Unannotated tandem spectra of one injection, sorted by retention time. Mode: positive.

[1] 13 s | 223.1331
<mz>134.9989</mz><i>9</i>
<mz>162.9940</mz><i>7</i>
<mz>172.9783</mz><i>8</i>
<mz>190.9889</mz><i>38</i>
<mz>200.9732</mz><i>30</i>
<mz>218.9840</mz><i>100</i>

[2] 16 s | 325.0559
<mz>98.9754</mz><i>33</i>
<mz>144.9809</mz><i>45</i>
<mz>158.9965</mz><i>38</i>
<mz>159.0081</mz><i>23</i>
<mz>162.9915</mz><i>19</i>
<mz>170.9966</mz><i>61</i>
<mz>174.9916</mz><i>18</i>
<mz>189.0067</mz><i>35</i>
<mz>205.0022</mz><i>19</i>
<mz>265.0233</mz><i>100</i>

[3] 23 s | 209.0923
<mz>71.0495</mz><i>23</i>
<mz>121.0399</mz><i>14</i>
<mz>121.0648</mz><i>18</i>
<mz>131.0493</mz><i>13</i>
<mz>139.0504</mz><i>23</i>
<mz>149.0600</mz><i>31</i>
<mz>159.0446</mz><i>18</i>
<mz>177.0549</mz><i>87</i>
<mz>191.0823</mz><i>56</i>
<mz>209.0940</mz><i>100</i>

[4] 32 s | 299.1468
<mz>77.9095</mz><i>7</i>
<mz>77.9134</mz><i>9</i>
<mz>77.9214</mz><i>5</i>
<mz>148.1953</mz><i>5</i>
<mz>167.0712</mz><i>7</i>
<mz>239.1002</mz><i>15</i>
<mz>299.1473</mz><i>100</i>

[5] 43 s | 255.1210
<mz>60.0414</mz><i>6</i>
<mz>77.9179</mz><i>13</i>
<mz>77.9219</mz><i>10</i>
<mz>91.8878</mz><i>7</i>
<mz>237.1111</mz><i>8</i>
<mz>255.1210</mz><i>100</i>

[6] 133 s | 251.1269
<mz>85.0289</mz><i>8</i>
<mz>93.0703</mz><i>11</i>
<mz>99.0440</mz><i>7</i>
<mz>109.0651</mz><i>7</i>
<mz>123.0808</mz><i>7</i>
<mz>135.0818</mz><i>8</i>
<mz>177.0550</mz><i>7</i>
<mz>191.1070</mz><i>7</i>
<mz>233.1192</mz><i>12</i>
<mz>251.1260</mz><i>100</i>

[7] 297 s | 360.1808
<mz>105.0339</mz><i>18</i>
<mz>106.0371</mz><i>9</i>
<mz>149.0599</mz><i>100</i>
<mz>150.0634</mz><i>76</i>
<mz>311.9207</mz><i>7</i>
<mz>311.9504</mz><i>8</i>
<mz>333.1833</mz><i>5</i>

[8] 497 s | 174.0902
<mz>65.0264</mz><i>14</i>
<mz>67.0394</mz><i>4</i>
<mz>67.8961</mz><i>4</i>
<mz>77.9457</mz><i>9</i>
<mz>91.8896</mz><i>5</i>
<mz>92.0370</mz><i>47</i>
<mz>94.0523</mz><i>6</i>
<mz>111.0552</mz><i>10</i>
<mz>133.0636</mz><i>38</i>
<mz>174.0904</mz><i>100</i>

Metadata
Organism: Homo sapiens
MS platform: Q Exactive
Study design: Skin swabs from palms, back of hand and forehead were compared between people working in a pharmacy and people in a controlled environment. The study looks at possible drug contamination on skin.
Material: skin swab
Project: Pharm vs Control Skin study
Accession: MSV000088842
